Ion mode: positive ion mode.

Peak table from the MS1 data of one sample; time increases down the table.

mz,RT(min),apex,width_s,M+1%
381.035,18.09,2.3e4,23,-
1121.730,18.09,1.3e4,22,-
1118.791,18.09,6.0e3,9,-
266.235,18.14,6.1e3,18,-
199.029,18.20,1.2e4,7,-
405.447,18.23,8.0e3,35,-
1102.623,18.23,7.9e3,91,-
224.181,18.23,6.3e3,17,-
453.143,18.26,3.4e4,9,-
193.023,18.26,9.0e3,9,-
355.101,18.29,3.1e4,6,-
1140.655,18.29,1.1e4,33,-
391.283,18.29,1.1e4,26,-
810.452,18.29,1.1e4,21,-
117.590,18.29,9.5e3,63,-
405.200,18.29,6.4e3,37,-
381.035,18.32,2.8e4,21,-
339.105,18.32,2.7e4,11,-
339.100,18.32,2.1e4,8,-
382.029,18.32,2.0e4,27,-
224.185,18.32,1.4e4,16,-
377.045,18.36,8.3e3,14,-
609.235,18.36,5.8e3,44,-
493.116,18.39,1.0e4,11,-
611.262,18.39,5.4e3,20,-
159.076,18.44,2.4e4,8,-
195.087,18.44,1.5e4,40,-
189.018,18.44,1.1e4,72,-
249.206,18.47,2.3e4,14,-
441.099,18.47,1.8e4,9,-
117.590,18.47,8.3e3,18,-
540.592,18.47,6.0e3,16,-
198.185,18.49,1.6e4,13,-
235.173,18.49,5.6e3,37,-
304.646,18.52,8.5e3,12,-
469.347,18.59,7.4e3,29,-
391.284,18.62,8.6e3,19,-
610.273,18.66,2.1e4,50,-
387.127,18.66,1.5e4,23,-
541.281,18.66,1.2e4,45,-
252.217,18.69,6.1e3,15,-
574.024,18.72,3.0e4,12,-
992.205,18.72,1.8e4,9,-
249.206,18.72,1.7e4,25,-
513.115,18.72,1.4e4,9,-
374.144,18.75,3.4e4,9,-
496.119,18.75,2.6e4,8,-
1049.951,18.75,2.0e4,9,-
248.048,18.75,1.8e4,6,-
199.558,18.75,1.6e4,10,-
199.561,18.75,1.5e4,10,-
172.133,18.75,9.2e3,11,-
559.362,18.75,9.2e3,41,-
189.018,18.91,1.0e4,45,-
381.035,18.94,2.7e4,29,-
369.118,18.94,2.5e4,7,-
457.114,18.94,1.6e4,8,-
378.039,18.97,3.9e4,24,-
224.185,18.97,2.4e4,26,-
328.084,18.97,1.5e4,5,-
267.235,18.97,7.1e3,12,-
387.119,18.97,5.5e3,10,-
382.029,19.00,1.8e4,47,-
470.165,19.03,1.9e4,7,-
249.206,19.03,1.7e4,14,-
818.913,19.03,1.3e4,24,-
812.419,19.03,1.0e4,20,-
328.085,19.06,2.4e4,8,-
332.164,19.06,2.4e4,8,-
199.029,19.06,1.2e4,27,-
811.879,19.06,6.3e3,16,-
874.297,19.09,2.0e4,10,-
541.280,19.09,1.5e4,22,-
195.087,19.09,1.5e4,20,-
198.185,19.09,1.5e4,35,-
188.020,19.09,9.7e3,22,-
224.185,19.13,1.9e4,14,-
189.017,19.13,8.9e3,19,-
811.901,19.17,9.8e3,39,-
142.097,19.17,8.8e3,37,-
294.263,19.20,1.5e4,67,-
405.201,19.20,1.0e4,36,-
1147.755,19.23,1.8e4,37,-
382.036,19.23,8.3e3,26,-
188.016,19.26,1.6e4,83,-
373.128,19.26,1.3e4,8,-
1121.730,19.26,1.0e4,22,-
1123.590,19.26,6.9e3,20,-
1102.739,19.29,8.9e3,24,-
195.087,19.32,1.3e4,26,-
540.603,19.32,6.8e3,28,-
404.150,19.37,3.0e4,12,-
381.035,19.37,2.8e4,26,-
1003.976,19.37,2.3e4,8,-
1125.683,19.37,1.9e4,26,-
995.400,19.37,1.7e4,16,-
189.017,19.37,9.5e3,28,-
223.622,19.40,1.1e4,106,-
540.928,19.40,9.3e3,16,-
224.185,19.43,2.1e4,7,-
143.118,19.43,1.1e4,28,-
117.589,19.43,9.9e3,24,-
812.418,19.46,1.3e4,39,-
405.197,19.46,1.2e4,75,-
811.900,19.46,1.1e4,22,-
199.029,19.46,9.0e3,46,-
387.198,19.49,3.6e4,7,-
189.019,19.49,6.5e3,29,-
1140.655,19.53,8.6e3,39,-
1102.621,19.53,6.6e3,23,-
480.168,19.56,1.6e4,19,-
224.185,19.56,1.6e4,16,-
304.646,19.56,1.0e4,69,-
1123.604,19.56,9.1e3,22,-
369.108,19.61,3.3e4,12,-
369.102,19.61,1.7e4,10,-
249.206,19.64,2.0e4,40,-
541.281,19.64,2.0e4,20,-
382.029,19.64,1.6e4,14,-
904.306,19.64,1.1e4,12,-
189.018,19.64,9.3e3,53,-
235.186,19.64,5.4e3,20,-
188.020,19.67,1.6e4,35,-
198.185,19.67,1.5e4,24,-
1104.705,19.67,1.1e4,22,-
239.211,19.67,8.3e3,14,-
609.235,19.73,9.2e3,49,-
810.954,19.76,8.2e3,117,-
930.364,19.80,2.5e4,12,-
322.085,19.80,1.1e4,10,-
339.118,19.84,3.2e4,12,-
224.185,19.84,1.9e4,10,-
322.089,19.84,1.7e4,9,-
405.208,19.84,1.1e4,33,-
188.021,19.84,6.9e3,20,-
249.206,19.87,2.3e4,19,-
382.029,19.87,2.2e4,10,-
381.035,19.91,2.4e4,34,-
188.019,19.91,1.7e4,59,-
391.283,19.94,1.1e4,24,-
117.589,19.94,1.0e4,54,-
811.901,19.94,8.9e3,28,-
224.185,19.97,1.7e4,14,-
223.616,19.97,7.9e3,20,-
611.263,19.97,7.6e3,28,-
551.852,20.00,1.7e4,51,-
382.029,20.00,1.6e4,18,-
239.211,20.00,8.1e3,14,-
198.185,20.03,1.3e4,35,-
1118.763,20.03,8.0e3,65,-
294.264,20.08,1.5e4,35,-
1121.730,20.08,1.2e4,37,-
304.636,20.11,1.0e4,65,-
469.347,20.11,8.0e3,25,-
1102.736,20.11,6.6e3,12,-
469.339,20.14,7.6e3,106,-
377.046,20.14,6.2e3,35,-
188.016,20.17,1.7e4,37,-
199.029,20.17,1.5e4,10,-
540.928,20.21,5.4e3,34,-
308.000,20.24,9.6e3,23,-
811.438,20.24,7.8e3,16,-
520.332,20.27,3.3e4,7,-
172.133,20.27,9.1e3,14,-
405.460,20.27,8.1e3,14,-
391.284,20.35,8.9e3,30,-
249.202,20.35,6.3e3,11,-
198.185,20.38,1.3e4,25,-
812.415,20.38,1.1e4,35,-
143.118,20.38,9.3e3,32,-
341.133,20.42,3.7e4,6,-
381.035,20.42,2.3e4,9,-
382.029,20.42,2.1e4,21,-
309.997,20.42,1.4e4,16,-
551.853,20.42,1.4e4,25,-
304.645,20.42,7.3e3,22,-
379.044,20.42,5.9e3,52,-
308.000,20.45,1.2e4,42,-
252.217,20.45,8.2e3,12,-
251.083,20.48,3.4e4,8,-
224.185,20.48,2.0e4,36,-
369.118,20.48,2.0e4,10,-
376.021,20.48,6.4e3,22,-
249.206,20.51,1.8e4,23,-
399.120,20.51,1.8e4,8,-
294.264,20.55,1.6e4,18,-
223.615,20.55,1.1e4,14,-
304.645,20.55,6.6e3,28,-
381.035,20.58,2.8e4,28,-
470.356,20.58,2.2e4,115,-
195.087,20.58,1.5e4,22,-
610.273,20.62,2.1e4,46,-
641.270,20.62,1.4e4,145,-
405.447,20.62,1.1e4,155,-
654.259,20.65,1.8e4,19,-
189.018,20.68,1.1e4,52,-
324.207,20.68,9.7e3,71,-
117.589,20.68,8.8e3,132,-
611.265,20.68,6.8e3,14,-
564.358,20.71,3.6e4,10,-
512.126,20.74,2.2e4,8,-
1140.654,20.74,1.2e4,26,-
834.407,20.74,1.1e4,17,-
418.018,20.79,3.5e4,10,-
418.011,20.79,3.1e4,8,-
420.018,20.79,2.5e4,8,-
267.236,20.79,1.2e4,44,-
117.590,20.79,9.9e3,16,-
559.362,20.79,8.9e3,26,-
510.111,20.82,1.9e4,14,-
811.901,20.82,1.7e4,24,-
812.416,20.82,1.1e4,32,-
405.201,20.82,8.5e3,21,-
811.879,20.82,6.3e3,17,-
382.029,20.85,1.8e4,20,-
1104.701,20.85,1.3e4,14,-
143.117,20.85,6.6e3,14,-
469.347,20.88,7.4e3,21,-
551.351,20.94,2.4e4,29,-
610.274,20.94,1.7e4,14,-
540.593,20.94,8.7e3,34,-
142.097,20.94,7.8e3,54,-
189.019,20.97,6.6e3,38,-
218.571,21.02,2.0e4,8,-
308.113,21.02,1.6e4,10,-
188.019,21.02,1.5e4,42,-
381.035,21.05,2.6e4,17,-
382.029,21.05,1.9e4,10,-
188.016,21.05,1.7e4,38,-
143.118,21.08,9.9e3,52,-
839.260,21.11,3.1e4,7,-
195.087,21.11,1.2e4,36,-
573.192,21.14,2.8e4,11,-
1121.730,21.14,1.4e4,38,-
1102.622,21.14,9.0e3,101,-
556.165,21.17,1.8e4,9,-
810.954,21.17,7.8e3,24,-
1101.734,21.20,7.0e3,16,-
308.000,21.25,1.4e4,28,-
811.879,21.25,8.2e3,14,-
224.185,21.28,2.0e4,48,-
380.036,21.28,1.5e4,14,-
223.613,21.28,9.7e3,24,-
381.035,21.31,2.8e4,8,-
304.646,21.31,8.1e3,53,-
281.095,21.35,1.8e4,8,-
142.097,21.35,8.5e3,14,-
559.362,21.35,8.4e3,19,-
503.191,21.38,2.9e4,8,-
1119.649,21.41,1.3e4,58,-
1118.762,21.41,1.2e4,38,77
609.235,21.41,1.0e4,103,-
381.035,21.44,2.8e4,14,-
199.029,21.44,1.2e4,52,-
611.263,21.44,5.9e3,37,-
541.280,21.49,2.2e4,20,-
1495.720,21.49,1.7e4,193,-
198.185,21.49,1.5e4,60,-
540.243,21.52,2.5e4,6,-
446.291,21.52,1.7e4,9,-
188.020,21.52,1.2e4,14,-
405.450,21.52,7.6e3,12,-
212.118,21.55,2.4e4,9,-
189.018,21.55,1.0e4,72,-
249.206,21.59,2.0e4,46,-
382.029,21.59,1.9e4,57,-
223.617,21.59,1.4e4,41,-
625.275,21.61,1.9e4,38,-
610.294,21.61,1.3e4,19,-
469.339,21.61,7.7e3,30,-
348.163,21.64,3.8e4,12,-
493.116,21.64,1.1e4,14,-
810.954,21.67,7.8e3,61,-
405.201,21.67,7.3e3,12,-
188.016,21.72,1.8e4,36,-
308.000,21.72,1.4e4,59,-
607.263,21.72,9.4e3,16,-
223.618,21.72,8.4e3,12,-
811.876,21.72,8.1e3,34,-
381.035,21.75,2.5e4,18,-
198.185,21.75,1.5e4,18,-
199.029,21.82,1.1e4,24,-
195.087,21.85,1.2e4,41,-
304.645,21.85,1.1e4,24,-
294.264,21.88,1.5e4,95,-
1146.752,21.91,3.5e4,79,-
1121.730,21.91,1.2e4,78,-
391.284,21.91,8.8e3,41,-
1119.766,21.91,8.3e3,29,-
249.206,21.96,2.1e4,27,-
611.276,21.96,7.7e3,18,-
224.185,21.99,2.0e4,53,-
189.015,21.99,1.2e4,210,-
559.363,21.99,1.0e4,67,-
117.590,21.99,8.0e3,25,-
172.133,21.99,7.6e3,10,-
1118.764,21.99,7.4e3,14,-
1124.597,21.99,6.3e3,23,-
188.019,22.02,1.8e4,44,-
551.852,22.02,1.7e4,44,-
540.593,22.02,7.6e3,43,-
1140.654,22.06,1.4e4,38,-
818.913,22.09,1.7e4,29,-
1104.703,22.09,9.8e3,49,-
304.646,22.12,7.8e3,21,-
812.418,22.15,1.9e4,27,-
199.029,22.20,1.1e4,70,-
610.304,22.23,1.0e4,118,-
142.097,22.23,9.1e3,22,-
249.206,22.30,2.1e4,14,-
117.590,22.30,8.5e3,29,-
811.875,22.30,7.2e3,37,-
381.035,22.33,2.8e4,56,-
495.113,22.33,1.1e4,19,-
189.018,22.33,1.1e4,41,-
198.185,22.36,1.4e4,9,-
1132.735,22.36,8.3e3,33,-
811.901,22.39,1.1e4,65,-
304.646,22.44,9.3e3,37,-
551.853,22.47,1.4e4,24,-
470.356,22.51,2.5e4,100,-
188.021,22.51,7.9e3,23,-
1147.756,22.54,2.1e4,14,-
198.185,22.54,1.3e4,23,-
239.212,22.54,8.6e3,26,-
188.016,22.57,1.9e4,75,-
810.453,22.57,1.1e4,45,-
223.617,22.57,1.0e4,19,-
249.206,22.60,2.1e4,74,-
304.634,22.60,1.7e4,78,-
1118.764,22.60,1.0e4,29,-
189.015,22.63,1.3e4,44,-
117.589,22.63,1.3e4,80,-
810.436,22.68,2.0e4,93,-
308.000,22.68,1.5e4,9,-
380.038,22.68,1.2e4,57,-
117.590,22.68,9.8e3,17,-
188.020,22.68,9.1e3,52,-
495.114,22.71,1.6e4,22,-
726.359,22.73,1.4e4,38,-
493.116,22.73,9.9e3,15,-
818.896,22.73,5.9e3,17,-
224.012,22.76,1.2e4,18,-
607.264,22.79,8.9e3,22,-
772.266,22.82,2.3e4,6,-
1140.653,22.82,9.4e3,14,-
324.125,22.85,2.5e4,15,-
834.908,22.85,1.2e4,28,-
469.339,22.85,9.1e3,42,-
235.184,22.89,1.4e4,14,-
189.017,22.89,9.8e3,55,-
376.021,22.89,7.5e3,71,-
411.139,22.94,2.0e4,11,-
309.997,22.94,1.3e4,102,-
380.036,22.94,1.3e4,22,-
1102.622,22.94,9.8e3,118,-
394.113,22.96,2.3e4,9,-
500.177,22.96,2.2e4,9,-
188.019,22.96,1.9e4,77,-
914.318,22.96,1.2e4,14,61
320.112,22.99,3.2e4,8,-
1123.600,22.99,1.0e4,19,-
469.347,22.99,6.3e3,13,-
198.185,23.02,1.3e4,14,-
308.000,23.02,1.3e4,24,-
1104.701,23.02,1.2e4,19,-
267.236,23.02,9.6e3,33,-
1123.718,23.02,7.4e3,19,-
381.035,23.05,2.7e4,26,-
727.259,23.11,2.2e4,11,-
382.029,23.11,1.8e4,21,-
207.159,23.11,9.1e3,10,-
379.044,23.15,1.0e4,35,-
611.264,23.15,6.9e3,19,-
117.590,23.18,1.0e4,12,-
199.029,23.22,1.2e4,19,-
1124.603,23.22,6.7e3,29,-
609.232,23.22,6.7e3,22,-
1146.751,23.25,2.2e4,18,-
1119.648,23.25,1.8e4,54,-
223.615,23.25,1.1e4,77,-
189.018,23.25,1.0e4,40,-
430.243,23.28,3.1e4,7,-
812.415,23.28,1.1e4,34,-
142.097,23.28,6.6e3,12,-
198.185,23.31,1.7e4,23,-
391.284,23.31,1.2e4,44,-
235.173,23.31,7.0e3,27,-
223.609,23.34,7.1e3,17,-
381.035,23.39,2.3e4,10,-
1121.730,23.39,1.4e4,43,-
239.211,23.39,5.3e3,12,-
944.381,23.42,3.1e4,6,-
353.126,23.42,1.6e4,8,-
223.617,23.42,1.3e4,38,-
377.046,23.42,8.7e3,20,-
304.646,23.45,8.3e3,68,-
381.035,23.48,2.2e4,14,-
469.347,23.51,8.9e3,86,-
469.339,23.51,7.9e3,27,-
